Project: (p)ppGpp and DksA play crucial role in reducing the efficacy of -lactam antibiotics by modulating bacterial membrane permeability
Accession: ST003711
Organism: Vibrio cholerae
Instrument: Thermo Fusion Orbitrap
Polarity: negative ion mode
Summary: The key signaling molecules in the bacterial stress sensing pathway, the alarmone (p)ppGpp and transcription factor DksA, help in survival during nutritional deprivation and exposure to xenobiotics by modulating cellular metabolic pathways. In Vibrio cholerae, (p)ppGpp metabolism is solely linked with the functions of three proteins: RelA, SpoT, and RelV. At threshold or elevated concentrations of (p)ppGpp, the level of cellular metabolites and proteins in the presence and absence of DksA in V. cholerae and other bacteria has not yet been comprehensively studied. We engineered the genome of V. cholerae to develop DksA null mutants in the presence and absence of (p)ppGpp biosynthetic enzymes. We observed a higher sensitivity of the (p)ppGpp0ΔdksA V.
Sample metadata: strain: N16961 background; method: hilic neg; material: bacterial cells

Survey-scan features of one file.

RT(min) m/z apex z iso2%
6.94 158.0821 6.4e3 - -
6.94 212.8741 5.3e3 - -
6.94 141.0555 5.0e3 - -
6.97 434.2662 2.3e4 - -
6.97 99.0062 2.1e4 - -
6.97 169.8772 1.6e4 - -
6.97 344.7912 1.3e4 - -
6.97 159.9652 1.2e4 - -
6.97 354.8593 8.7e3 - -
6.97 142.9959 8.0e3 - -
6.97 230.8403 8.0e3 - -
6.97 262.8456 7.5e3 - -
6.97 165.0407 7.4e3 - -
6.97 185.1547 7.4e3 - -
6.97 248.9734 7.2e3 - -
6.97 562.7455 7.2e3 - -
6.97 135.0311 6.9e3 - -
6.97 464.7684 6.7e3 - -
6.97 158.9117 6.1e3 - -
6.97 336.8878 5.5e3 - -
6.97 312.1722 5.5e3 - -
6.97 257.2400 5.2e3 - -
6.97 112.9991 5.1e3 - -
6.97 140.0352 4.9e3 - -
6.97 568.8188 4.8e3 - -
7.00 115.0399 3.9e4 1 -
7.00 374.2451 2.0e4 - -
7.00 254.8848 1.8e4 - -
7.00 390.2944 1.3e4 - -
7.00 178.8404 1.2e4 - -
7.00 334.8958 1.2e4 - -
7.00 236.9186 1.1e4 - -
7.00 346.7886 1.0e4 - -
7.00 246.8142 1.0e4 - -
7.00 99.0086 8.3e3 - -
7.00 504.7870 8.0e3 - -
7.00 368.8932 7.4e3 - -
7.00 310.8513 7.3e3 - -
7.00 256.8821 7.0e3 - -
7.00 247.0491 6.2e3 - -
7.00 141.0920 5.8e3 - -
7.00 270.2158 5.5e3 - -
7.00 432.8729 4.7e3 - -
7.03 270.8588 3.4e4 - -
7.03 278.9293 2.2e4 - -
7.03 376.9063 1.6e4 - -
7.03 272.8562 1.5e4 - -
7.03 134.9255 1.4e4 - -
7.03 326.8252 1.4e4 - -
7.03 328.8227 9.8e3 - -
7.03 228.8481 8.8e3 - -
7.03 172.9578 8.6e3 - -
7.03 124.0402 7.8e3 - -
7.03 370.8151 7.6e3 - -
7.03 125.0355 7.2e3 - -
7.03 372.8127 5.4e3 - -
7.03 272.8381 5.3e3 - -
7.03 242.9854 5.2e3 - -
7.03 90.9357 5.0e3 - -
7.03 416.8409 5.0e3 - -
7.03 136.9225 5.0e3 - -
7.06 252.8926 5.6e4 - -
7.06 350.8696 4.3e4 - -
7.06 296.8825 3.3e4 - -
7.06 160.9492 2.7e4 - -
7.06 334.8384 2.4e4 - -
7.06 432.8155 2.0e4 - -
7.06 236.8613 1.9e4 - -
7.06 370.8334 1.7e4 - -
7.06 116.9594 1.5e4 - -
7.06 624.8109 1.4e4 - -
7.06 530.7927 1.1e4 - -
7.06 424.8023 1.0e4 - -
7.06 434.8137 7.2e3 - -
7.06 408.7709 6.9e3 - -
7.06 566.7693 6.7e3 - -
7.06 95.0249 6.6e3 - -
7.06 354.8203 6.6e3 - -
7.09 394.8595 3.1e4 - -
7.09 448.8468 2.8e4 - -
7.09 492.8368 2.2e4 - -
7.09 546.8238 1.9e4 - -
7.09 590.8138 1.9e4 - -
7.09 224.1657 1.8e4 - -
7.09 254.8907 1.4e4 - -
7.09 352.8678 1.2e4 - -
7.09 468.8103 1.1e4 - -
7.09 396.8575 8.6e3 - -
7.09 336.8542 8.3e3 - -
7.09 414.8414 7.1e3 - -
7.09 494.8349 7.0e3 - -
7.09 264.9610 7.0e3 - -
7.09 550.7741 6.6e3 - -
7.09 100.9645 6.0e3 - -
7.09 157.0519 5.5e3 - -
7.09 213.1496 5.0e3 - -
7.11 280.8876 4.0e4 - -
7.11 380.8627 1.7e4 - -
7.11 288.8874 1.6e4 - -
7.11 566.7875 1.4e4 - -
7.11 772.7521 9.7e3 - -
7.11 282.8857 8.4e3 - -
7.11 144.9544 8.2e3 - -
7.14 672.7960 5.6e4 - -
7.14 324.9138 5.2e4 - -
7.14 134.9433 5.2e4 - -
7.14 378.8646 5.1e4 - -
7.14 114.9802 4.7e4 - -
7.14 648.8744 4.7e4 - -
7.14 242.9505 4.2e4 - -
7.14 476.8415 3.9e4 - -
7.14 632.8607 3.8e4 - -
7.14 786.7870 3.8e4 - -
7.14 356.9414 3.7e4 - -
7.14 674.7941 3.6e4 - -
7.14 606.8638 3.6e4 - -
7.14 536.8814 3.4e4 - -
7.14 494.8708 3.3e4 - -
7.14 139.9755 3.2e4 - -
7.14 384.8671 3.1e4 - -
7.14 770.7728 3.1e4 - -
7.14 286.8901 3.0e4 - -
7.14 426.8777 3.0e4 - -
7.14 330.8982 2.9e4 - -
7.14 454.9179 2.7e4 - -
7.14 422.8907 2.7e4 - -
7.14 576.8169 2.5e4 - -
7.14 552.8763 2.4e4 - -
7.14 354.9246 2.4e4 - -
7.14 482.8442 2.4e4 - -
7.14 650.8538 2.3e4 - -
7.14 412.9078 2.1e4 - -
7.14 118.9306 2.1e4 - -
7.14 428.8751 2.0e4 - -
7.14 386.8647 2.0e4 - -
7.14 644.8009 1.9e4 - -
7.14 564.7899 1.9e4 - -
7.14 742.7783 1.9e4 - -
7.14 690.7888 1.8e4 - -
7.14 230.9235 1.8e4 - -
7.14 592.8306 1.7e4 - -
7.14 524.8549 1.7e4 - -
7.14 226.9367 1.7e4 - -
7.14 484.8417 1.6e4 - -
7.14 536.8633 1.5e4 - -
7.14 478.8396 1.5e4 - -
7.14 454.8997 1.5e4 - -
7.14 143.9704 1.5e4 - -
7.14 658.7794 1.3e4 - -
7.14 212.9574 1.3e4 - -
7.14 97.9770 1.2e4 - -
7.14 187.0015 1.2e4 - -
7.14 314.9307 1.1e4 - -
7.14 438.8861 1.1e4 - -
7.14 256.9473 1.0e4 - -
7.14 396.8764 7.8e3 - -
7.14 314.9803 5.5e3 - -
7.17 157.0142 4.9e4 - -
7.17 156.9699 3.0e4 - -
7.17 352.2131 5.4e3 - -
7.17 158.9637 5.3e3 - -
7.17 467.2442 5.0e3 - -
7.20 532.9254 4.5e4 - -
7.20 240.9921 4.2e4 - -
7.20 420.9325 3.7e4 - -
7.20 378.9044 2.1e4 - -
7.20 630.9024 1.3e4 - -
7.23 180.0877 6.1e3 - -
7.26 576.9521 3.2e4 - -
7.26 143.9912 2.7e4 - -
7.26 232.9656 1.9e4 - -
7.29 166.9937 3.7e4 - -
7.29 320.9711 3.6e4 - -
7.29 606.9709 2.8e4 - -
7.29 102.9567 2.7e4 - -
7.29 200.9726 1.9e4 - -
7.29 140.9750 1.8e4 - -
7.32 661.9698 5.5e4 - -
7.32 260.9760 3.4e4 - -
7.32 82.0030 2.9e4 - -
7.32 748.9452 2.8e4 - -
7.32 446.9641 2.7e4 - -
7.32 688.9735 2.7e4 - -
7.32 600.9706 2.6e4 - -
7.32 682.9735 2.5e4 - -
7.32 565.9690 2.1e4 - -
7.32 468.9463 2.1e4 - -
7.32 386.9430 1.9e4 - -
7.32 639.9565 1.8e4 - -
7.32 100.0095 1.8e4 - -
7.32 109.9858 1.1e4 - -
7.35 194.9887 5.2e4 - -
7.35 140.9175 4.9e4 - -
7.35 282.9579 4.8e4 - -
7.35 198.9755 4.5e4 - -
7.35 364.9610 4.3e4 - -
7.35 714.9554 4.3e4 - -
7.35 673.0284 3.9e4 - -
7.35 446.9821 3.8e4 - -
7.35 545.9728 3.5e4 - -
